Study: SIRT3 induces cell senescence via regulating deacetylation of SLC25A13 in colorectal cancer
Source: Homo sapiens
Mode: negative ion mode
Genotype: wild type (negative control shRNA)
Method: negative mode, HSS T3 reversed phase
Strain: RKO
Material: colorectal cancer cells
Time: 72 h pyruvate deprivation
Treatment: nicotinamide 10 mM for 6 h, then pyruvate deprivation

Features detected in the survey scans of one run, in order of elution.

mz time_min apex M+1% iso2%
96.9677 6.49 2.1e6 - -
119.0331 6.49 3.2e5 - -
116.9266 6.50 9.7e5 - -
146.9367 6.52 3.8e5 - -
129.0174 6.59 8.6e5 - -
273.0717 6.61 1.8e6 - -
119.0331 6.61 2.9e5 - -
351.9307 6.61 1.6e5 - -
227.0659 6.62 1.3e6 11 -
103.9183 6.62 6.7e5 - -
371.9881 6.62 1.9e5 - -
290.0618 6.64 2.9e5 - -
263.0428 6.64 2.1e5 - -
274.0751 6.67 2.1e5 - -
237.0866 6.69 2.7e5 - -
257.0767 6.69 2.1e5 - -
122.0228 6.71 9.8e5 - -
101.0225 6.72 2.0e6 - -
96.9582 6.72 7.5e5 - -
231.8934 6.72 3.0e5 - -
119.0330 6.74 3.5e5 - -
96.9677 6.76 2.1e6 - -
224.9199 6.76 4.9e5 - -
129.0174 6.83 8.2e5 - -
129.0538 6.83 5.8e5 - -
201.1116 6.83 1.8e5 - -
101.0225 6.88 1.8e6 - -
309.8550 6.89 1.9e5 - -
103.9183 6.91 7.0e5 - -
190.9268 6.93 1.4e6 - -
307.8546 7.00 2.9e5 - -
119.0331 7.01 3.1e5 - -
157.0852 7.01 2.2e5 - -
199.0960 7.01 1.6e5 - -
134.0453 7.03 2.0e6 - -
129.0174 7.03 8.1e5 - -
144.0648 7.03 6.5e5 9 -
141.0174 7.03 3.0e5 - -
96.9677 7.05 2.0e6 - -
101.0225 7.05 2.0e6 - -
232.8573 7.06 2.2e5 - -
214.8785 7.08 3.1e5 - -
411.0713 7.08 1.9e5 37 -
169.0488 7.08 1.8e5 - -
364.1170 7.10 2.7e5 22 -
207.9172 7.10 2.5e5 - -
96.9677 7.11 2.1e6 - -
378.0961 7.11 1.5e6 - -
103.9183 7.11 6.5e5 - -
241.8976 7.11 3.0e5 - -
249.8475 7.11 1.7e5 - -
104.9261 7.15 1.7e5 - -
243.8981 7.17 7.1e5 - -
99.9239 7.17 3.3e5 - -
131.0331 7.18 1.3e6 9 -
116.9266 7.18 9.7e5 - -
245.8935 7.18 2.6e5 - -
194.9227 7.18 2.4e5 - -
101.0225 7.20 2.0e6 - -
99.0069 7.20 6.1e5 - -
379.0999 7.20 2.6e5 - -
122.0228 7.25 9.8e5 - -
119.0331 7.25 3.0e5 - -
131.0331 7.27 1.4e6 - -
96.9582 7.27 6.8e5 - -
192.9272 7.27 6.3e5 - -
188.9112 7.27 2.0e5 - -
103.9183 7.28 6.5e5 - -
90.9316 7.28 2.4e5 - -
171.1009 7.32 2.8e5 - -
96.9582 7.39 6.8e5 - -
146.9641 7.40 1.7e6 - -
103.9183 7.42 6.0e5 - -
156.9737 7.45 4.7e5 - -
103.0382 7.45 4.4e5 - -
303.9123 7.45 3.4e5 - -
326.9018 7.45 1.9e5 - -
127.0382 7.45 1.9e5 - -
200.9637 7.47 1.3e6 - -
180.9714 7.47 9.5e5 - -
129.0174 7.47 8.1e5 - -
102.9549 7.47 4.9e5 - -
119.0331 7.47 3.5e5 - -
258.9147 7.47 3.2e5 - -
134.8633 7.47 2.8e5 - -
312.9414 7.47 2.5e5 - -
187.1071 7.47 1.7e5 - -
146.9641 7.49 2.1e6 - -
248.9593 7.49 6.1e5 - -
371.8994 7.49 3.9e5 - -
316.9465 7.49 3.7e5 - -
299.9178 7.49 3.3e5 - -
362.1014 7.49 2.8e5 - -
197.9617 7.49 1.8e5 - -
157.0099 7.49 1.7e5 - -
129.9739 7.50 1.1e6 - -
132.8660 7.50 5.1e5 - -
275.9173 7.50 2.6e5 - -
260.9150 7.50 2.3e5 - -
328.9023 7.50 1.9e5 - -
